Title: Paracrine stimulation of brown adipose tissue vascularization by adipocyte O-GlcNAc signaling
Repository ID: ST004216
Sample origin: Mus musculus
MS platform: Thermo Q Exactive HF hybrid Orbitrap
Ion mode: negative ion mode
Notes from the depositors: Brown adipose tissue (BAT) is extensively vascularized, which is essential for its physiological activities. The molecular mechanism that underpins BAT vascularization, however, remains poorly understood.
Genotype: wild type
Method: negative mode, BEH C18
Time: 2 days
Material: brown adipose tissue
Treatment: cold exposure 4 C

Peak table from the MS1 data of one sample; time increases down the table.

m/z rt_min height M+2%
112.9857 10.06 1.6e6 -
329.2485 10.07 2.7e7 2
397.2359 10.07 8.4e5 -
436.2833 10.08 8.9e6 2
267.2328 10.08 2.6e6 1
504.2700 10.08 5.0e5 -
110.9758 10.13 6.6e5 -
305.2484 10.15 4.2e7 2
462.2989 10.15 4.3e6 3
339.1999 10.15 1.7e6 4
373.2359 10.15 1.3e6 2
76.3135 10.15 4.3e5 -
325.1842 10.16 2.2e6 4
311.1685 10.16 2.0e6 1
293.1754 10.16 3.9e5 -
365.2465 10.19 1.4e6 36
297.1529 10.19 8.9e5 -
375.2752 10.19 7.3e5 -
323.2203 10.19 7.0e5 -
401.2907 10.19 5.1e5 -
667.5329 10.19 5.1e5 13
248.9603 10.19 3.9e5 -
255.2328 10.20 1.5e7 1
112.9857 10.20 2.6e6 1
293.2484 10.20 9.2e5 -
121.0295 10.20 9.0e5 -
373.2359 10.22 7.2e5 -
465.2985 10.23 2.2e6 3
355.2643 10.23 1.7e6 3
391.2619 10.27 8.7e5 29
112.9857 10.28 2.7e6 -
110.9758 10.28 1.0e6 -
401.2907 10.28 7.6e5 -
281.2483 10.29 2.0e8 2
325.1842 10.29 5.0e6 4
311.1685 10.29 4.8e6 5
339.1998 10.29 3.3e6 4
327.2539 10.29 2.8e6 2
349.2359 10.29 2.2e6 3
377.2728 10.29 2.2e6 -
297.1526 10.29 2.1e6 3
70.3134 10.29 2.1e6 -
563.5048 10.29 1.6e6 9
219.9840 10.29 6.9e5 36
70.3140 10.29 6.3e5 -
96.9601 10.29 5.9e5 -
491.3136 10.29 5.6e5 -
265.1478 10.29 4.9e5 -
70.5642 10.29 4.3e5 -
281.5667 10.29 4.0e5 -
204.9731 10.29 3.7e5 23
112.9857 10.30 2.8e6 -
165.0194 10.30 2.7e6 1
121.0296 10.30 1.1e6 -
280.9287 10.30 8.4e5 -
331.2642 10.31 1.1e7 2
568.3626 10.31 1.1e7 4
636.3505 10.31 7.7e5 7
480.3093 10.33 9.0e6 3
548.2959 10.33 4.4e5 6
89.0244 10.38 7.2e5 -
112.9857 10.41 1.3e6 -
307.2641 10.44 3.9e6 2
295.2641 10.55 7.9e5 2
89.0244 10.61 7.4e5 -
459.3266 10.69 5.6e5 5
393.2778 10.71 7.0e5 29
283.2640 10.75 2.6e6 1
112.9857 10.75 1.7e6 -
309.2798 10.83 2.5e6 2
89.0244 10.91 6.9e5 -
391.2886 11.00 7.6e5 3
89.0244 11.01 7.0e5 -
279.2328 11.06 1.2e6 -
232.0436 11.11 3.7e5 -
112.9857 11.14 1.2e6 -
112.9857 11.20 1.2e6 -
112.9857 11.23 1.2e6 -
89.0244 11.24 7.2e5 -
112.9857 11.27 1.1e6 -
826.5632 11.30 1.1e6 13
89.0244 11.33 7.4e5 -
112.9857 11.41 1.1e6 -
279.2328 11.43 9.8e5 -
112.9857 11.54 1.1e6 -
89.0244 11.56 6.9e5 -
89.0244 11.64 6.9e5 -
112.9857 11.71 1.2e6 -
112.9857 11.81 1.2e6 -
112.9857 11.88 1.2e6 -
112.9857 11.92 1.1e6 -
89.0244 11.94 6.6e5 -
89.0244 11.97 6.2e5 -
762.5117 11.98 6.0e5 12
112.9857 12.12 1.1e6 -
112.9857 12.18 1.1e6 -
885.5535 12.18 4.4e5 15
279.2328 12.22 7.5e5 -
112.9857 12.26 1.1e6 -
112.9857 12.29 9.5e5 -
826.5631 12.30 3.6e5 13
788.5271 12.34 8.0e5 12
165.0194 12.38 3.8e5 -
89.0244 12.46 7.0e5 -
112.9857 12.47 9.4e5 -
830.5944 12.47 4.0e5 -
112.9857 12.52 8.8e5 -
803.5672 12.54 1.3e6 -
802.5638 12.57 3.0e6 -
112.9857 12.68 8.6e5 -
764.5277 12.71 4.8e5 12
112.9857 12.74 9.4e5 -
112.9857 12.79 9.8e5 -
89.0244 12.82 7.4e5 -
165.0194 12.85 2.2e6 -
121.0295 12.88 1.0e6 -
96.9601 12.88 7.0e5 -
112.9857 12.92 5.3e5 -
146.9661 12.96 6.0e5 -
89.0244 13.15 5.5e5 -
89.0244 13.20 5.3e5 -
89.0244 13.28 5.1e5 -
89.0244 13.35 4.6e5 -
89.0244 13.39 5.0e5 -
89.0244 13.52 4.9e5 -
165.0194 13.56 4.4e5 -
89.0244 13.57 5.0e5 -
89.0244 13.62 5.1e5 -
89.0244 13.69 4.9e5 -
89.0244 13.74 5.0e5 -
89.0244 13.79 4.9e5 -
89.0244 13.88 5.0e5 -
89.0244 13.93 5.1e5 -
89.0244 14.07 5.0e5 -
89.0244 14.12 4.9e5 -
89.0244 14.18 5.2e5 -
89.0244 14.22 5.1e5 -
89.0244 14.35 4.6e5 -
174.9561 14.37 6.3e5 -
89.0244 14.39 5.1e5 -
89.0244 14.41 4.6e5 -
89.0244 14.45 4.9e5 -
89.0244 14.66 5.0e5 -
89.0244 14.83 4.7e5 -
89.0244 14.86 4.9e5 -
